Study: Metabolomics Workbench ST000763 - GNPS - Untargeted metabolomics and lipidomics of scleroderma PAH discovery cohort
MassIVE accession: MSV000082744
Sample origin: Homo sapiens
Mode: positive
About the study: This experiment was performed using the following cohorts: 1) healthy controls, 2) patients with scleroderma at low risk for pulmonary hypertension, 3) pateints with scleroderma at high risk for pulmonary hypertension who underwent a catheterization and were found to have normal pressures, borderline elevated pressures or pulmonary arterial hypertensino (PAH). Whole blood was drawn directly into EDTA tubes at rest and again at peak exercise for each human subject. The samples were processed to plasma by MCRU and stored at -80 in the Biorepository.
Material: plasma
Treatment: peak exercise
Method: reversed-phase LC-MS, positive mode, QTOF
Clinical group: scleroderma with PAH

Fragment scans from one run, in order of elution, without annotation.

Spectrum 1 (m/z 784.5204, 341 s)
184.074 738
185.076 153
186.078 149
187.083 38
219.174 999
726.564 44
728.465 50
778.529 42

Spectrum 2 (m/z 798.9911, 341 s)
167.038 274
184.069 690
391.281 999
391.299 262
478.331 405
496.341 177
624.506 265
779.533 444
780.564 222
781.576 777
782.536 778
782.577 222
783.560 222
792.526 224
793.531 224
793.573 149
794.498 224
795.514 299

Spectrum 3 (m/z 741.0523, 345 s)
184.073 420
542.492 179
543.494 24
558.456 26
573.476 36
595.468 131
666.483 239
667.484 37
682.458 274
703.573 626
704.573 42
719.465 117
725.555 999
726.566 87
741.052 273

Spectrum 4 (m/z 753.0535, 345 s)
184.072 356
524.308 25
542.490 113
543.496 21
619.472 115
666.481 230
703.575 693
704.578 60
725.551 999
726.561 139
743.462 110
753.053 202

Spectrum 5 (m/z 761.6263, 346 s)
184.073 245
703.574 999
761.624 198

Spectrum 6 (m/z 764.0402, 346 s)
184.073 507
542.490 145
619.468 134
623.500 95
666.480 189
666.504 62
667.488 92
703.576 553
704.579 545
705.582 440
706.536 118
706.564 62
725.556 999
726.561 317
733.547 69
734.041 181
743.462 128
764.046 825

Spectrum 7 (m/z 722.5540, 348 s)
102.130 6
184.073 26
280.263 9
462.793 15
463.306 5
502.500 54
503.510 7
520.509 70
521.514 7
656.431 7
682.443 16
682.475 5
693.008 49
693.509 21
697.497 7
705.480 5
722.547 999

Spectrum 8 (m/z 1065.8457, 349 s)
184.073 105
666.460 114
666.501 80
703.573 999
704.555 72
725.555 804
726.538 65
726.579 65
744.564 79
767.562 43
782.568 151
782.600 40
783.570 135
802.557 65
804.552 96
805.552 44
807.575 110
1065.840 337

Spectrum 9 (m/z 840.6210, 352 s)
184.073 105
782.567 999
840.615 280

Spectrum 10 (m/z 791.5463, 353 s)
184.073 90
369.353 80
370.353 86
404.390 32
405.394 34
595.464 12
608.467 38
621.487 10
719.466 22
732.462 42
733.555 135
745.479 14
751.570 11
778.533 128
779.531 13
782.565 57
783.575 39
791.549 999

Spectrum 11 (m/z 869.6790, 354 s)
184.074 68
782.565 999

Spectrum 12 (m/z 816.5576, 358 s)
184.073 135
633.473 34
633.495 22
729.587 9
729.615 10
732.557 12
733.552 50
757.480 44
758.561 18
769.479 29
804.549 65
805.553 14
806.560 37
806.608 10
807.570 124
808.572 111
809.586 60
816.569 999

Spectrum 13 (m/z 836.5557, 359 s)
184.074 156
185.077 16
186.078 19
571.471 23
645.475 21
651.534 685
695.462 25
754.533 152
769.460 16
769.499 16
777.501 17
780.550 290
785.442 16
828.544 74
836.546 999

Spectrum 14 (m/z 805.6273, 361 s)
184.074 263
600.501 7
621.489 14
622.461 5
622.492 30
732.551 9
745.490 10
746.479 36
782.568 41
783.552 8
787.590 7
787.618 16
805.622 999

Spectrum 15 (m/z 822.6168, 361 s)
184.074 567
185.078 27
186.083 32
341.303 37
496.352 80
623.497 40
627.535 79
734.568 22
735.565 32
763.528 33
764.560 999
806.572 675
807.580 34

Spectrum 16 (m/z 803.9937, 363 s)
184.073 482
185.077 63
413.273 31
621.484 129
745.479 108
758.574 20
782.569 713
783.572 999
784.573 535

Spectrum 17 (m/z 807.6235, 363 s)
86.098 37
125.000 86
184.073 999
185.076 435
496.338 29
497.342 32
804.994 180

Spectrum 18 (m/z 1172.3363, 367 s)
184.074 66
621.480 46
721.481 34
745.480 75
758.569 274
759.565 37
780.552 408
781.552 47
782.570 540
783.570 66
804.548 999
805.552 116
1172.341 296

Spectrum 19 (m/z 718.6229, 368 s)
125.000 23
184.073 999
185.076 217
700.581 50

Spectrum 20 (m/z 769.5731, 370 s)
184.073 245
575.500 31
597.484 120
721.477 156
758.569 999
759.571 128
760.575 55
761.577 38
762.578 27
769.582 403

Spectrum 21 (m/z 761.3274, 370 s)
125.000 33
184.073 999
185.076 450
186.077 327
187.080 45
759.148 39

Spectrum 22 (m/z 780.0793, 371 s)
146.982 58
184.073 601
185.077 78
575.505 123
597.485 507
721.473 727
758.568 731
759.573 999
760.573 536

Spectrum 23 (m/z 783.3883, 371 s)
86.098 23
125.000 58
184.073 999
185.076 380
497.341 20
781.070 81

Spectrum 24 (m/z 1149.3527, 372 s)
184.073 108
597.484 21
721.479 36
722.483 22
758.566 999
759.565 500
760.571 70
780.545 487
781.548 472
782.562 516
783.578 36
1149.340 326

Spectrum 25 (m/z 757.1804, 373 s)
125.004 24
184.073 999
185.076 176
186.079 81
732.539 80
732.633 36
733.529 27
733.564 27
755.551 54

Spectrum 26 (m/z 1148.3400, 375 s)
184.072 74
692.576 86
746.547 61
746.573 135
746.596 59
753.589 134
758.564 999
759.574 132
780.516 37
780.553 552
781.578 141
784.571 82
784.606 69
785.602 91
786.590 78
806.545 31
806.573 57
808.601 88

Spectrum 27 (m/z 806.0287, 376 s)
146.982 44
184.073 655
185.076 50
601.517 101
622.492 25
623.497 567
747.492 636
747.568 50
780.559 21
784.585 527
785.587 999
786.589 486

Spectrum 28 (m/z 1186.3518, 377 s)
184.073 74
746.569 204
747.496 33
758.564 100
780.547 176
781.550 95
782.561 93
784.585 469
785.590 107
791.572 25
804.551 95
806.566 428
807.570 171
808.588 387
809.584 59
830.563 176
831.573 33
1186.345 999

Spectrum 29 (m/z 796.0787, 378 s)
184.073 999
623.500 91
624.507 54
747.497 78
748.496 76
784.584 800
785.588 609
786.583 23
786.605 20
790.575 190
794.027 27
796.075 150

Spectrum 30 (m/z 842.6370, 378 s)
184.073 120
784.584 999
842.631 307
